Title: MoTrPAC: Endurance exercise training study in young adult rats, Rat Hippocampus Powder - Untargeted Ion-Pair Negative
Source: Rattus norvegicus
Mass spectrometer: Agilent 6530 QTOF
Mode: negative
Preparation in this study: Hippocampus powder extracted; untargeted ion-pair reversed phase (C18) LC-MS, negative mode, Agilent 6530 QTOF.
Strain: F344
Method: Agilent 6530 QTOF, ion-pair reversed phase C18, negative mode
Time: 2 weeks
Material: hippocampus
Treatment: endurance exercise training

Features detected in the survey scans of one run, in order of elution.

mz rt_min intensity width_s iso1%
143.047 6.89 3.8e3 9 -
1037.199 6.89 3.6e3 10 44
1084.775 6.89 3.3e3 8 100
520.095 6.89 1.9e3 9 -
160.008 6.89 1.9e3 9 -
228.101 6.89 1.8e3 10 -
177.034 6.89 1.6e3 10 -
129.020 6.91 3.3e3 7 -
1140.772 6.91 2.5e3 6 109
128.036 6.91 2.4e3 9 -
666.077 6.91 2.3e3 8 -
1151.759 6.91 2.0e3 7 -
1096.125 6.91 1.8e3 12 -
324.089 6.91 1.8e3 12 -
739.040 6.91 1.7e3 8 74
1190.759 6.91 1.7e3 8 -
495.085 6.91 1.3e3 4 -
1148.753 6.91 1.2e3 4 -
747.135 6.92 5.9e3 8 33
998.147 6.92 5.1e3 11 58
476.077 6.92 3.7e3 14 -
941.130 6.92 3.5e3 9 37
612.064 6.92 3.3e3 8 34
1054.217 6.92 2.9e3 5 53
1188.194 6.92 1.9e3 7 77
1129.780 6.92 1.5e3 5 -
1092.167 6.94 4.0e3 6 -
749.087 6.94 4.0e3 12 -
1070.182 6.94 3.1e3 6 35
473.989 6.94 3.0e3 9 -
875.090 6.94 2.4e3 7 -
803.055 6.94 2.0e3 9 -
936.197 6.94 2.0e3 10 -
935.111 6.94 1.9e3 8 -
667.130 6.94 1.8e3 12 -
338.067 6.94 1.7e3 11 -
1134.118 6.94 1.6e3 7 57
585.981 6.94 1.5e3 7 -
1094.168 6.94 1.4e3 5 -
508.101 6.94 1.4e3 12 -
1110.137 6.94 1.3e3 7 -
416.976 6.94 1.3e3 14 -
475.986 6.94 1.3e3 8 -
363.992 6.94 1.2e3 10 -
426.036 6.96 6.1e3 15 -
552.043 6.96 5.8e3 9 21
730.113 6.96 4.1e3 13 27
617.185 6.96 3.1e3 6 -
1059.177 6.96 2.0e3 13 -
288.122 6.96 2.0e3 9 -
621.149 6.96 1.9e3 10 -
595.204 6.96 1.8e3 4 -
746.039 6.96 1.8e3 8 -
979.084 6.96 1.7e3 9 -
316.097 6.96 1.4e3 8 -
915.045 6.96 1.4e3 7 -
963.113 6.96 1.3e3 9 -
791.989 6.96 1.3e3 6 -
405.052 6.96 1.2e3 12 -
1190.138 6.96 1.2e3 8 -
456.019 6.97 6.0e3 10 17
897.074 6.97 6.0e3 8 28
1031.988 6.97 5.3e3 10 20
755.103 6.97 4.3e3 14 -
785.084 6.97 3.9e3 8 35
1098.181 6.97 3.5e3 9 52
448.113 6.97 2.9e3 7 -
753.180 6.97 2.8e3 7 -
356.953 6.97 2.5e3 11 -
629.115 6.97 2.3e3 10 -
1132.119 6.97 2.1e3 8 -
361.996 6.97 2.1e3 14 -
813.975 6.97 2.0e3 6 -
937.030 6.97 1.6e3 8 -
596.903 6.97 1.6e3 8 -
861.076 6.97 1.5e3 6 -
628.030 6.97 1.4e3 7 -
889.076 6.97 1.4e3 16 -
1075.106 6.97 1.4e3 10 -
695.085 6.97 1.4e3 7 -
557.301 6.97 1.2e3 9 -
686.019 6.99 6.2e3 8 24
446.097 6.99 5.3e3 7 20
867.094 6.99 5.2e3 9 40
903.092 6.99 3.8e3 8 -
1015.088 6.99 3.7e3 6 43
589.992 6.99 3.5e3 8 -
672.003 6.99 3.3e3 10 -
680.001 6.99 3.2e3 8 -
708.002 6.99 2.6e3 9 -
791.099 6.99 2.5e3 7 -
1031.049 6.99 2.4e3 6 -
560.011 6.99 2.1e3 10 -
1196.156 6.99 2.0e3 9 -
484.911 6.99 2.0e3 7 -
957.098 6.99 2.0e3 9 -
865.159 6.99 2.0e3 5 -
1009.064 6.99 1.8e3 6 -
1143.039 6.99 1.8e3 7 -
919.057 6.99 1.8e3 8 -
1114.151 6.99 1.8e3 9 -
995.053 6.99 1.7e3 6 -
719.956 6.99 1.6e3 7 -
1113.057 6.99 1.3e3 7 -
372.918 6.99 1.3e3 6 -
229.012 7.01 5.6e3 14 -
568.010 7.01 5.4e3 9 21
558.078 7.01 4.2e3 7 34
538.025 7.01 3.4e3 10 -
1001.069 7.01 3.1e3 8 31
244.960 7.01 3.0e3 10 -
819.996 7.01 2.5e3 9 -
1037.072 7.01 2.0e3 7 -
1017.045 7.01 1.6e3 4 -
947.950 7.01 1.6e3 8 -
222.978 7.01 1.6e3 12 -
835.958 7.01 1.6e3 7 -
486.048 7.01 1.6e3 10 -
807.061 7.01 1.4e3 9 -
887.143 7.01 1.4e3 6 -
1135.045 7.01 1.4e3 6 -
841.980 7.01 1.4e3 8 -
679.103 7.01 1.3e3 10 -
692.055 7.01 1.3e3 7 -
607.965 7.01 1.3e3 8 -
993.104 7.01 1.3e3 6 -
1091.077 7.01 1.3e3 5 -
410.061 7.01 1.3e3 10 -
723.965 7.01 1.2e3 6 -
210.911 7.02 3.3e3 17 -
701.986 7.02 2.8e3 8 -
512.910 7.02 2.0e3 8 -
178.885 7.02 1.9e3 19 -
506.893 7.02 1.9e3 9 -
805.978 7.02 1.9e3 8 -
304.983 7.02 1.6e3 10 -
953.975 7.02 1.5e3 7 -
933.936 7.02 1.5e3 6 -
341.005 7.02 1.2e3 12 -
939.950 7.02 1.2e3 6 -
553.995 7.02 1.2e3 14 -
110.986 7.04 4.0e3 17 -
550.113 7.04 3.3e3 7 -
378.935 7.04 3.2e3 7 -
596.009 7.04 2.6e3 11 -
474.980 7.04 2.1e3 10 -
572.093 7.04 1.8e3 5 -
799.961 7.04 1.8e3 8 -
496.961 7.04 1.6e3 7 -
693.987 7.04 1.5e3 5 -
687.975 7.04 1.5e3 8 -
498.892 7.04 1.5e3 7 -
857.943 7.04 1.5e3 5 -
618.883 7.04 1.4e3 6 -
826.027 7.04 1.4e3 5 -
624.905 7.04 1.3e3 7 -
917.979 7.04 1.2e3 5 -
448.018 7.04 1.2e3 7 -
490.934 7.06 2.1e3 6 -
362.988 7.06 1.6e3 11 -
938.019 7.06 1.4e3 7 -
608.956 7.06 1.4e3 7 -
364.918 7.06 1.3e3 8 -
372.959 7.09 1.6e3 7 -
476.911 7.09 1.2e3 8 -
672.260 7.12 2.4e3 6 44
243.027 7.12 1.3e3 10 -
347.104 7.14 2.5e3 6 -
991.169 7.14 2.3e3 5 -
328.937 7.14 2.0e3 18 -
930.057 7.14 1.9e3 6 -
856.099 7.14 1.8e3 11 -
1086.135 7.14 1.6e3 14 -
1028.027 7.14 1.6e3 5 -
963.157 7.16 5.5e3 8 41
468.129 7.16 3.1e3 11 -
894.051 7.16 3.0e3 8 -
818.060 7.16 2.8e3 8 -
652.046 7.16 2.4e3 6 -
914.102 7.16 2.4e3 7 35
812.043 7.16 2.2e3 6 -
1010.211 7.16 2.1e3 5 -
699.082 7.16 1.4e3 13 -
880.035 7.16 1.3e3 11 -
1147.200 7.16 1.2e3 6 -
906.136 7.17 5.2e3 7 35
601.078 7.17 4.2e3 8 -
96.970 7.17 2.6e3 18 -
408.013 7.17 1.5e3 8 -
809.156 7.17 1.5e3 11 -
832.098 7.17 1.3e3 9 -
982.152 7.19 2.8e3 8 34
783.062 7.19 1.9e3 13 -
655.996 7.19 1.6e3 11 -
1016.640 7.19 1.5e3 10 -
576.030 7.21 5.0e3 10 22
1012.631 7.21 3.9e3 8 62
612.070 7.21 2.7e3 10 -
778.041 7.21 1.3e3 6 -
698.078 7.22 5.3e3 10 -
